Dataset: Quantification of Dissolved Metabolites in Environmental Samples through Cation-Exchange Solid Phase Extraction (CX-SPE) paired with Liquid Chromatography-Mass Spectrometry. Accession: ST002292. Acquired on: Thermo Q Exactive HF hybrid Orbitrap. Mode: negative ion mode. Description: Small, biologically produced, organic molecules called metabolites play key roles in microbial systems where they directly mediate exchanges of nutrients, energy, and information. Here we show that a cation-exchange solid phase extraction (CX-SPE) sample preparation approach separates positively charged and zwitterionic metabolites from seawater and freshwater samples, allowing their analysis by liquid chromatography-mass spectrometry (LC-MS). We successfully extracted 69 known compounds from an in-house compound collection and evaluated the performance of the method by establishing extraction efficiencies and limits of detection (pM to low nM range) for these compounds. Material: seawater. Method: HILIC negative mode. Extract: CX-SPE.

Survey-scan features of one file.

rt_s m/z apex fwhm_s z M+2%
172 123.950 7.5e4 9 - -
172 211.276 6.7e4 19 - -
172 125.899 6.5e4 10 - -
172 162.959 6.4e4 67 - -
172 202.026 5.5e4 18 - -
172 97.947 5.3e4 8 - -
172 136.998 5.0e4 8 - -
172 257.240 4.6e4 28 - -
172 94.962 4.0e4 67 - -
173 61.998 8.6e4 19 - -
173 169.834 7.5e4 20 - -
173 313.932 7.3e4 12 - -
173 61.009 5.5e4 9 - -
173 328.156 4.7e4 38 - -
173 203.018 4.1e4 12 - -
174 284.268 3.1e5 441 - -
174 140.962 2.1e5 8 - -
174 81.952 2.0e5 9 - -
174 538.019 2.0e5 6 - -
174 339.905 1.5e5 12 - -
174 122.962 1.1e5 8 - -
174 528.006 1.0e5 9 - -
174 227.160 8.2e4 22 - -
174 527.982 7.8e4 9 - -
174 233.155 5.5e4 41 - -
174 304.917 5.1e4 6 - -
174 114.055 4.4e4 13 - -
175 95.024 2.8e5 22 - -
175 141.001 1.4e5 70 - -
175 173.926 1.3e5 10 - -
175 280.940 6.1e4 4 - -
175 84.027 6.0e4 15 - -
175 158.126 5.8e4 14 - -
175 243.008 5.6e4 26 - -
175 421.170 5.0e4 15 - -
176 139.934 1.4e5 10 - -
176 61.017 1.3e5 6 - -
176 104.993 1.2e5 7 - -
176 212.018 7.3e4 34 - -
176 229.063 6.4e4 59 - -
